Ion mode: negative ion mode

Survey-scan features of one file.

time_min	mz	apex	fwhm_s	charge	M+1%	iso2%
16.27	881.719	2.4e1	5	-	-	-
16.27	977.688	1.4e1	5	-	-	-
16.27	755.434	1.1e1	4	-	-	-
16.28	764.576	2.5e1	5	-	-	-
16.29	201.859	5.6e1	8	-	-	-
16.29	1148.880	4.2e1	8	-	-	-
16.29	466.350	3.9e1	6	-	-	-
16.29	711.505	3.2e1	3	-	-	-
16.29	997.806	2.2e1	4	-	-	-
16.29	222.843	1.5e1	6	-	-	-
16.29	931.691	1.3e1	3	-	-	-
16.30	1121.877	5.7e1	3	-	-	-
16.30	764.561	2.1e1	4	-	-	-
16.30	1117.853	2.0e1	7	-	-	-
16.30	136.896	1.5e1	6	-	-	-
16.30	1033.776	4.4e1	11	-	-	-
16.30	102.934	2.4e1	5	-	-	-
16.30	123.907	1.2e1	5	-	-	-
16.30	1198.866	1.2e1	5	-	-	-
16.31	901.709	6.2e1	6	-	-	-
16.31	763.587	3.7e1	8	-	-	-
16.31	916.708	2.8e1	4	-	-	-
16.31	706.486	1.9e1	4	-	-	-
16.31	454.340	1.9e1	3	-	-	-
16.31	118.933	1.8e1	6	-	-	-
16.31	1161.862	1.4e1	5	-	-	-
16.33	1149.853	2.6e1	3	-	-	-
16.34	1196.899	1.9e1	5	-	-	-
16.34	713.517	1.5e1	4	-	-	-
16.35	1048.777	1.2e1	3	-	-	-
16.35	144.926	7.1e1	22	-	-	-
16.35	670.264	6.7e1	4	-	-	-
16.35	703.258	5.0e1	4	-	-	-
16.35	628.445	4.4e1	8	-	-	-
16.35	623.270	2.9e1	4	-	-	-
16.35	713.194	2.9e1	4	-	-	-
16.35	593.262	2.8e1	3	-	-	-
16.35	1122.883	2.4e1	3	-	-	-
16.35	613.420	1.8e1	7	-	-	-
16.36	1212.583	6.3e1	3	-	-	-
16.36	651.247	4.7e1	3	-	-	-
16.36	701.248	4.1e1	3	-	-	-
16.36	482.331	3.9e1	8	-	-	-
16.36	885.681	2.4e1	4	-	-	-
16.36	715.276	1.6e1	4	-	-	-
16.37	1033.789	4.5e1	6	-	-	-
16.37	811.524	4.3e1	4	-	-	-
16.37	903.699	3.1e1	7	-	-	-
16.37	145.929	1.6e1	7	-	-	-
16.38	1121.856	6.2e1	4	-	-	-
16.38	697.502	4.7e1	6	-	-	-
16.38	917.687	1.9e1	4	-	-	-
16.39	452.346	3.0e1	3	-	-	-
16.39	779.448	1.4e1	4	-	-	-
16.39	123.904	1.1e1	7	-	-	-
16.40	916.671	2.4e1	5	-	-	-
16.41	1135.856	5.5e1	7	-	-	-
16.41	902.698	5.4e1	9	-	-	-
16.41	114.939	2.8e1	3	-	-	-
16.41	1158.780	2.2e1	4	-	-	-
16.41	437.332	6.3e1	6	-	-	-
16.41	1148.866	5.5e1	3	-	-	-
16.41	1021.543	4.5e1	2	-	-	-
16.41	802.434	3.6e1	3	-	-	-
16.41	883.511	3.6e1	5	-	-	-
16.41	1007.789	1.4e1	3	-	-	-
16.42	481.334	5.4e1	7	-	-	-
16.42	970.533	4.3e1	4	-	-	-
16.42	705.490	4.2e1	11	1	66	-
16.42	1089.829	1.5e1	5	-	-	-
16.42	913.687	1.3e1	5	-	-	-
16.43	485.283	4.5e1	6	-	-	-
16.43	136.894	1.2e1	7	-	-	-
16.44	184.868	3.5e1	9	-	-	-
16.44	453.345	3.5e1	7	-	-	-
16.44	1092.856	3.5e1	5	-	-	-
16.44	201.863	3.3e1	5	-	-	-
16.44	699.504	3.2e1	3	-	-	-
16.44	871.659	2.3e1	10	-	-	-
16.45	509.360	2.5e1	6	-	-	-
16.45	782.435	2.0e1	8	-	-	-
16.45	1175.858	1.9e1	3	-	-	-
16.45	1077.790	1.7e1	6	-	-	-
16.45	222.846	1.0e1	4	-	-	-
16.46	395.269	5.2e1	19	-	-	-
16.46	789.588	2.0e1	6	-	-	-
16.46	1047.794	1.7e1	4	-	-	-
16.46	846.623	4.1e1	11	-	-	-
16.46	102.937	2.7e1	6	-	-	-
16.46	882.743	1.6e1	6	-	-	-
16.47	293.183	3.9e1	20	-	-	-
16.47	136.898	1.9e1	10	-	-	-
16.48	669.504	4.1e1	2	-	-	-
16.48	831.648	3.4e1	5	-	-	-
16.48	1093.865	2.7e1	8	-	-	-
16.48	325.190	2.5e1	7	-	-	-
16.48	761.606	1.8e1	5	-	-	-
16.48	1240.928	1.7e1	5	-	-	-
16.48	486.304	1.6e1	7	-	-	-
16.48	1011.758	1.4e1	5	-	-	-
16.48	1005.754	1.3e1	7	-	-	-
16.49	627.441	4.4e1	6	-	-	-
16.49	1122.863	3.5e1	6	-	-	-
16.49	216.860	2.4e1	4	-	-	-
16.49	1051.793	2.1e1	6	-	-	-
16.49	1167.831	2.0e1	5	-	-	-
16.49	899.663	1.7e1	4	-	-	-
16.50	1063.799	2.5e1	10	1	80	-
16.50	565.441	1.5e1	4	-	-	-
16.51	452.328	3.5e1	7	-	-	-
16.51	202.864	2.1e1	4	-	-	-
16.51	1158.777	2.0e1	4	-	-	-
16.51	706.508	1.4e1	2	-	-	-
16.52	686.500	3.9e1	7	-	-	-
16.52	925.230	3.0e1	4	-	-	-
16.52	1211.926	1.8e1	5	-	-	-
16.52	1027.766	1.7e1	4	-	-	-
16.52	1440.006	1.6e1	5	-	-	-
16.52	995.783	1.5e1	5	-	-	-
16.52	692.520	1.2e1	4	-	-	-
16.52	199.858	5.7e1	5	-	-	-
16.52	985.797	3.4e1	6	-	-	-
16.52	1049.793	3.3e1	6	-	-	-
16.52	917.678	3.0e1	6	-	-	-
16.52	1035.785	2.9e1	4	-	-	-
16.52	832.640	2.6e1	7	-	-	-
16.52	183.863	1.3e1	7	-	-	-
16.53	740.361	6.2e1	6	-	-	-
16.53	485.297	4.5e1	11	-	-	-
16.53	979.773	3.3e1	5	-	-	-
16.53	640.449	2.0e1	5	-	-	-
16.53	759.615	1.8e1	3	-	-	-
16.53	1013.789	1.8e1	4	-	-	-
16.53	1168.872	1.5e1	4	-	-	-
16.53	701.524	1.4e1	5	-	-	-
16.54	740.351	6.4e1	7	-	-	-
16.54	1136.861	3.7e1	10	-	-	-
16.54	763.584	3.5e1	12	-	-	-
16.54	1093.820	2.7e1	5	-	-	-
16.54	1089.808	1.8e1	5	-	-	-
16.54	712.342	1.8e1	4	-	-	-
16.54	424.332	1.7e1	5	-	-	-
16.55	523.346	5.3e1	4	-	-	-
16.55	713.174	2.6e1	4	-	-	-
16.55	1150.875	2.6e1	3	-	-	-
16.55	1127.863	2.3e1	4	-	-	-
16.55	719.534	2.2e1	4	-	-	-
16.55	1181.865	2.0e1	5	-	-	-
16.55	642.461	2.0e1	5	-	-	-
16.55	1153.776	1.5e1	4	-	-	-
16.56	523.355	4.9e1	7	-	-	-
16.56	916.717	2.5e1	4	-	-	-
16.56	1142.819	1.9e1	4	-	-	-
16.56	263.169	1.8e1	5	-	-	-
16.56	1128.848	1.5e1	4	-	-	-
16.57	806.614	3.6e1	8	-	-	-
16.57	118.933	1.9e1	10	-	-	-
16.57	671.500	2.5e1	6	-	-	-
16.57	981.811	1.8e1	4	-	-	-
16.57	1175.866	1.7e1	5	-	-	-
16.58	1022.755	1.6e1	4	-	-	-
16.58	1090.801	1.3e1	5	-	-	-
16.59	114.937	3.1e1	20	-	-	-
16.59	807.643	2.6e1	8	-	-	-
16.59	553.250	2.6e1	4	-	-	-
16.59	1146.841	2.2e1	4	-	-	-
16.60	831.627	3.9e1	7	-	-	-
16.60	1000.813	3.1e1	6	-	-	-
16.60	967.792	2.6e1	4	-	-	-
16.60	957.563	2.1e1	4	-	-	-
16.60	102.940	1.8e1	7	-	-	-
16.60	123.907	1.7e1	8	-	-	-
16.60	1152.860	1.5e1	8	-	-	-
16.61	1063.789	3.7e1	5	-	-	-
16.61	1131.828	2.7e1	6	-	-	-
16.61	713.377	1.0e1	4	-	-	-
16.62	1034.775	7.0e1	14	1	52	-
16.62	1136.871	4.4e1	4	-	-	-
16.62	481.341	3.9e1	4	-	-	-
16.62	1161.843	3.3e1	8	-	-	-
16.62	1124.837	2.6e1	3	-	-	-
16.62	1037.731	2.0e1	3	-	-	-
16.62	714.517	1.4e1	3	-	-	-
16.63	845.610	6.7e1	4	1	65	-
16.63	764.581	2.0e1	4	-	-	-
16.63	1115.843	1.8e1	3	-	-	-
16.63	1091.855	7.3e1	4	-	-	-
16.63	549.471	3.1e1	7	-	-	-
16.63	699.515	2.7e1	5	-	-	-
16.63	733.476	1.8e1	6	-	-	-
16.64	881.714	2.6e1	6	-	-	-
16.64	933.674	1.2e1	3	-	-	-
16.65	485.288	3.9e1	6	-	-	-
16.65	882.723	2.5e1	5	-	-	-
16.65	931.690	2.4e1	6	-	-	-
16.65	807.623	2.3e1	4	-	-	-
16.65	926.238	2.2e1	7	-	-	-
16.65	438.361	1.7e1	6	-	-	-
16.65	907.732	1.0e1	3	-	-	-
16.66	1144.875	2.2e1	4	-	-	-
